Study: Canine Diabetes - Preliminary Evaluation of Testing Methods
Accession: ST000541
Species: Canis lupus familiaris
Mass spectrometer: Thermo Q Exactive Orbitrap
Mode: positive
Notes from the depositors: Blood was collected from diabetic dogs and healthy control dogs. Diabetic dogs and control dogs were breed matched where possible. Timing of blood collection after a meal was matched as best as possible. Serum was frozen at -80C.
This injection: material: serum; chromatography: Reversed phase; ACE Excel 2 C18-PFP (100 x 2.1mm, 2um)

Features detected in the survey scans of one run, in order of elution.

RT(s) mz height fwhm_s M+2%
188 273.1074 2.7e5 5 -
189 113.0596 6.4e5 16 -
189 153.0519 4.9e5 7 -
189 131.0701 2.2e5 16 -
190 214.1180 2.8e5 5 -
191 99.0032 3.3e5 53 -
191 161.9689 1.8e5 196 -
192 171.1487 2.1e5 306 -
198 194.0840 7.3e5 4 -
198 129.0546 1.9e5 147 -
199 186.9805 2.1e5 214 -
199 83.0603 8.3e5 7 -
200 171.0751 8.3e5 4 -
200 282.0048 1.8e5 4 -
200 266.0327 6.3e5 5 -
200 363.1538 3.7e5 3 -
200 107.0486 3.3e5 5 -
200 142.0954 3.1e5 5 -
200 118.9425 1.2e6 263 -
200 147.0438 6.0e5 4 -
200 220.0364 3.9e5 4 -
200 114.0662 2.3e5 30 -
201 119.0489 6.0e5 4 -
201 210.0828 3.1e5 3 -
201 84.0444 1.9e5 224 -
202 111.0391 1.7e5 8 -
202 168.0628 2.3e5 4 -
203 97.0284 2.4e5 169 -
204 160.1077 4.4e5 5 -
205 146.0809 3.1e5 7 -
209 156.0417 1.9e5 47 -
211 181.0525 5.2e5 8 -
211 148.0965 2.3e5 5 -
211 151.0421 2.0e5 6 -
211 302.1087 1.8e5 5 -
212 175.0396 1.9e5 5 -
215 282.1190 6.2e5 5 -
216 105.0032 2.7e5 70 -
218 169.0467 1.7e5 5 -
220 192.1590 2.0e5 8 -
221 215.1103 1.9e5 6 -
222 105.0033 2.5e5 7 -
227 221.0915 8.8e5 5 2
227 203.0810 1.8e5 5 -
235 204.1338 6.9e5 6 -
239 176.0736 3.0e5 6 -
241 148.0965 4.1e5 6 -
242 141.0518 2.6e5 5 -
246 136.9530 1.1e6 192 -
246 126.0661 2.7e5 6 -
251 121.0719 1.7e5 148 -
253 173.0781 9.0e5 6 -
253 151.0962 3.0e5 6 -
255 155.0812 3.1e5 7 -
261 203.1385 2.9e5 6 -
275 166.9860 3.1e5 175 -
275 152.9971 2.5e5 189 -
275 226.1044 2.0e5 9 -
277 134.9866 2.7e5 258 -
280 151.0611 6.6e5 7 -
280 173.0430 6.7e5 7 -
281 99.0032 3.7e5 140 -
282 164.9478 2.4e5 186 -
282 144.9609 1.7e5 187 -
283 105.0032 3.0e5 113 -
288 144.0652 3.2e5 12 -
291 153.0656 2.3e5 8 -
292 144.9918 1.8e5 215 -
293 106.9919 2.3e5 259 -
301 97.0076 1.7e5 187 -
308 126.9980 4.5e5 249 -
308 116.9661 6.2e5 246 -
311 130.9651 9.6e5 199 -
314 162.1121 7.4e5 7 -
328 83.0216 4.6e5 140 -
334 244.0607 2.0e5 8 -
335 130.0497 4.1e5 9 -
335 151.0298 2.2e5 7 -
336 222.0789 1.3e6 8 -
336 152.0703 4.1e5 7 -
336 160.0350 2.2e5 8 -
337 290.0851 3.5e5 6 -
337 136.0612 2.8e5 6 -
339 128.0191 4.8e5 275 -
343 120.0387 2.8e5 6 -
344 129.0440 3.2e5 6 -
344 117.5360 2.5e5 6 -
347 122.0191 5.4e5 223 -
349 130.0497 5.0e5 5 -
349 160.0351 3.7e5 5 -
349 244.0608 3.0e5 5 -
349 151.0298 3.8e5 4 -
350 148.0182 1.9e5 221 -
350 150.0139 6.1e5 85 -
350 247.1282 6.8e5 4 -
350 183.9883 1.8e5 41 -
351 120.0235 3.7e5 242 -
353 433.3837 2.3e5 5 -
353 157.1697 7.1e5 5 -
353 128.6409 1.9e5 5 -
354 431.3867 7.9e5 5 -
354 130.0078 3.2e5 85 -
354 171.1124 1.9e5 2 -
354 140.1431 2.8e5 5 -
357 129.0440 3.0e5 5 -
357 180.9894 2.0e5 42 -
358 189.1229 2.3e5 3 -
358 257.1125 1.9e5 3 -
359 202.1796 1.2e6 3 -
359 149.0708 1.7e5 3 -
365 101.5275 2.2e5 54 -
365 559.1498 8.8e5 2 -
365 537.1678 4.7e5 2 -
365 314.1448 2.5e5 2 -
365 154.0207 2.2e5 2 -
365 307.0429 2.0e5 3 -
365 174.5340 8.3e5 2 -
365 138.0427 4.9e5 2 -
365 163.0261 4.6e5 2 -
365 353.0393 2.6e5 2 -
365 133.0493 2.4e5 3 -
365 195.0473 2.0e5 2 -
365 248.1485 1.9e5 2 -
365 328.1242 5.7e5 2 -
365 408.1477 2.8e5 3 -
365 332.2483 2.7e5 3 -
366 157.0832 3.5e5 4 -
366 256.0970 3.3e5 2 -
367 262.1278 3.6e5 2 -
368 122.5470 2.8e5 7 -
369 153.0656 2.7e5 3 -
370 171.1123 2.6e5 4 -
370 82.5371 6.6e5 111 -
371 125.0595 2.0e5 3 -
371 241.1539 1.3e6 6 -
371 156.1378 4.1e5 3 -
372 158.0026 6.2e5 91 -
372 279.1000 1.9e5 3 -
372 183.0620 1.9e5 3 -
372 99.0138 2.6e5 17 -
373 70.0125 1.3e6 55 -
373 165.8604 4.6e5 1 -
373 84.0637 3.8e5 5 -
373 322.0540 3.6e5 2 -
373 82.0222 2.3e5 16 -
373 74.0232 1.7e5 1 -
373 77.0382 7.9e5 2 -
373 166.3096 5.6e5 2 -
373 121.0773 2.4e5 3 -
373 148.0754 2.1e5 3 -
373 171.1022 1.1e6 3 -
373 79.0539 3.5e5 3 -
373 166.3132 3.2e5 2 -
373 118.0648 1.8e5 2 -
373 331.1637 1.7e5 2 -
374 107.0488 9.5e5 3 -
374 91.0535 6.7e5 3 -
374 132.0034 3.3e5 121 -
374 369.1103 2.4e5 2 -
374 190.0850 2.3e5 3 -
374 97.5143 2.6e5 19 -
374 150.0633 3.6e5 3 -
374 104.0616 3.4e5 3 -
374 250.0378 9.2e5 4 -
374 82.0220 2.0e5 1 -
375 89.5067 5.9e5 12 -
375 210.0504 3.3e5 4 -
375 82.0221 2.2e5 1 -
375 102.1276 6.1e5 11 -
375 118.1226 4.6e5 5 -
375 111.5407 2.8e5 4 -
376 88.0232 7.4e5 25 -
376 99.0136 2.1e5 1 -
376 90.0551 4.7e5 21 -
376 114.0660 2.1e5 1 -
376 139.5308 1.8e5 39 -
376 203.0524 1.7e5 2 -
376 166.1451 4.6e5 1 -
376 100.0327 5.4e5 71 -
376 162.9977 5.1e5 112 -
377 172.9561 2.3e5 113 -
378 293.0735 2.2e5 2 -
378 271.0917 3.5e5 2 -
379 208.0997 2.4e5 2 -
380 169.0968 8.3e5 2 -
380 158.9610 1.1e6 184 -
380 533.1594 5.9e5 2 -
380 257.0988 4.1e5 2 -
380 395.1529 3.7e5 2 -
380 141.0532 3.6e5 2 -
380 302.0975 2.7e5 2 -
380 511.1778 2.4e5 1 -
380 186.0506 2.3e5 2 -
380 141.0423 1.8e5 2 -
380 371.1441 1.7e5 2 -
381 186.9559 2.9e5 115 -
381 328.1380 1.7e5 2 -
381 176.9716 2.0e5 127 -
383 195.0648 5.2e5 2 -
384 178.0893 2.6e5 3 -
384 200.0711 2.2e5 3 -
386 185.6263 2.3e5 5 -
387 123.0803 3.3e5 9 -
387 156.0418 1.7e5 63 -
388 163.0862 2.6e5 2 -
388 180.1014 1.9e5 2 -
388 146.0596 1.7e5 3 -
388 136.0755 8.4e5 3 -
388 231.0733 3.1e5 2 -
388 120.0439 2.3e5 3 -
388 115.0388 1.7e5 6 -
389 94.0649 2.1e5 3 -
389 202.1434 4.1e5 2 -
390 82.0221 2.7e5 18 -
391 157.0832 1.0e6 3 -
391 140.1067 1.8e5 9 -
392 228.1201 1.8e5 2 -
393 143.0393 4.4e5 100 -
394 208.0997 3.7e5 2 -
394 128.1250 1.8e5 11 -
395 267.0766 1.8e5 2 -
397 194.1171 1.3e6 14 -
397 219.7114 1.3e6 7 -
397 171.1124 5.4e5 3 -
397 287.0729 3.6e5 2 -
397 144.1016 2.7e5 5 -
397 150.0491 6.3e5 2 -
397 242.0991 4.2e5 2 -
397 170.5622 3.9e5 2 -
397 159.0543 3.2e5 2 -
397 119.0490 3.1e5 3 -
397 99.0804 2.2e5 3 -
397 128.0542 1.8e5 2 -
397 276.1435 1.7e5 2 -
398 158.0809 1.2e6 8 -
398 180.0627 2.1e5 8 -
398 134.0445 2.5e5 2 -
398 212.1487 5.7e5 2 -
399 221.0914 1.1e6 2 -
400 146.0597 2.9e5 2 -
401 137.0456 2.1e5 2 -
401 77.9985 1.9e5 27 -
401 320.0956 1.7e5 2 -
402 206.2060 7.0e5 10 -
402 100.1120 2.7e5 3 -
403 202.1433 7.7e5 2 -
403 298.1138 2.1e5 3 -
403 305.0848 1.1e6 2 2
403 137.8066 3.8e5 10 -
403 151.0611 7.4e5 2 -
403 283.1029 7.0e5 2 -
403 367.1491 2.4e5 2 -
403 216.1225 2.3e5 2 -
404 227.1020 3.2e5 3 -
404 100.0756 2.1e5 9 -
404 133.5440 1.8e5 3 -
404 100.5100 1.9e5 82 -
405 233.0914 4.4e5 2 -
406 231.0833 2.2e5 2 -
408 189.1229 2.5e5 2 -
408 237.0863 1.4e6 2 2
408 286.1026 4.8e5 2 -
408 154.0608 3.7e5 2 -
409 138.0911 1.0e6 2 -
409 92.5222 5.5e5 115 -
409 180.1589 2.4e5 2 -
409 231.1697 2.2e5 2 -
409 152.1278 1.9e5 2 -
409 99.5122 4.2e5 83 -
410 89.5067 8.4e5 32 -
410 326.1450 2.2e5 2 -
411 353.1963 2.2e5 2 -
411 88.0757 2.2e5 63 -
411 145.0349 1.3e6 199 -
412 100.0288 3.5e5 83 -
412 221.0915 1.1e6 3 -
412 77.9985 1.7e5 11 -
412 210.5620 1.0e6 2 -
412 382.1698 1.0e6 2 5
412 220.1174 8.0e5 2 -
412 122.0963 2.8e5 6 -
412 231.0750 2.5e5 2 -
412 404.1518 1.9e5 2 -
412 216.0661 1.7e5 2 -
413 251.0768 1.3e6 2 -
413 273.0587 8.4e5 2 -
413 137.0456 4.8e5 2 -
413 210.1119 2.2e5 7 -
413 311.1705 1.7e5 2 -
414 91.5237 1.9e5 39 -
414 111.0437 4.3e5 2 -
414 82.0221 3.6e5 21 -
414 195.0682 2.5e5 2 -
414 129.0547 2.9e5 3 -
415 230.1383 1.7e5 2 -
415 74.0601 1.7e5 40 -
415 141.8066 2.4e5 9 -
416 183.0988 7.0e5 2 -
416 143.1064 4.7e5 2 -
416 165.0541 2.1e5 2 -
417 212.2059 3.9e5 10 -
417 189.1018 1.2e6 2 -
417 231.1333 4.9e5 2 -
418 165.0578 3.2e5 2 -
418 311.1229 3.5e5 2 -
419 88.0757 2.0e5 4 -
419 160.0965 5.1e5 2 -
420 195.1124 9.2e5 2 -
420 178.1222 4.7e5 10 -
421 134.0444 1.9e5 2 -
421 183.0623 1.7e5 2 -
421 171.1123 3.5e5 2 7
422 101.0597 2.0e5 41 -
422 312.1293 7.1e5 2 -
422 129.0548 2.3e5 3 -
422 334.1113 1.8e5 2 -
422 134.0361 3.7e5 2 -
422 248.1307 2.2e5 2 10
423 259.9909 5.6e5 2 95
423 208.1327 1.8e5 4 -
423 89.5067 9.5e5 13 -
423 139.0514 5.5e5 2 -
423 77.9985 1.7e5 5 -
424 182.0807 3.2e5 2 -
424 88.0757 2.1e5 7 -
424 154.0334 2.4e5 2 -
424 165.5414 4.4e5 2 -
424 145.0284 2.2e5 2 -
425 126.0386 3.1e5 2 -
425 113.0595 6.7e5 3 -
425 174.1121 1.9e5 2 -
426 160.0965 1.2e6 2 -
426 140.5517 2.7e5 2 -
426 142.0861 2.2e5 2 -
427 172.0964 3.3e5 2 -
427 194.0783 3.2e5 2 -
428 247.1281 2.8e5 2 -
428 230.1382 2.2e5 2 -
428 70.0125 1.3e6 85 -
428 88.0756 2.0e5 1 -
429 88.0757 2.1e5 2 -
429 261.1437 7.3e5 2 -
430 97.5144 3.3e5 83 -
430 255.1332 5.1e5 2 -
430 237.1226 2.2e5 1 -
430 167.0435 3.1e5 3 -
430 275.1094 2.5e5 2 -
431 77.9985 1.7e5 9 -
431 178.5509 5.5e5 2 -
431 158.0376 5.4e5 2 -
431 130.0497 5.0e5 2 -
431 258.0764 3.3e5 2 -
431 88.0757 2.2e5 7 -
431 231.1698 2.3e5 2 -
432 82.0221 4.4e5 18 -
432 247.1282 4.8e5 2 -
432 88.0232 2.3e5 1 -
432 131.5333 1.7e5 1 -
433 89.5067 1.0e6 9 -
433 160.0754 3.2e5 2 -
434 181.0831 3.7e5 2 -
434 141.0907 3.4e5 3 -
434 89.5066 9.9e5 1 -
435 82.0221 4.6e5 4 -
435 91.5237 1.8e5 19 -
435 298.0048 3.0e5 2 -
435 196.0963 2.5e5 2 -
436 192.0685 2.2e5 2 -
436 77.9985 1.8e5 6 -
437 158.1173 3.8e5 2 -
437 83.5169 1.7e5 2 -
437 144.9819 5.4e5 23 -
437 91.0242 2.9e5 83 -
437 82.0221 4.6e5 2 -
437 244.1537 2.7e5 2 -
437 146.9801 2.4e5 23 -
438 102.0062 1.7e5 5 -
439 144.1380 1.2e6 2 -
439 127.0388 3.6e5 2 -
439 328.2321 7.2e5 2 -
439 161.0644 5.8e5 2 -
440 89.5067 1.1e6 8 -
440 223.0935 1.9e5 2 -
440 192.1378 5.4e5 3 -
440 82.0221 4.1e5 2 -
441 232.1537 5.0e5 2 -
441 175.0473 1.7e5 2 -
442 82.0220 4.3e5 2 -
442 302.1953 1.2e6 2 3
442 236.1275 2.0e5 2 -
443 225.1092 2.0e5 14 -
444 88.0757 2.1e5 8 -
444 195.0648 5.2e5 2 -
444 367.1491 3.4e5 2 -
444 258.1693 3.3e5 2 -
444 89.5066 1.0e6 1 -
444 102.0604 1.9e5 6 -
445 188.1277 2.4e5 2 -
445 240.0318 1.1e6 2 4
445 77.9985 1.8e5 4 -
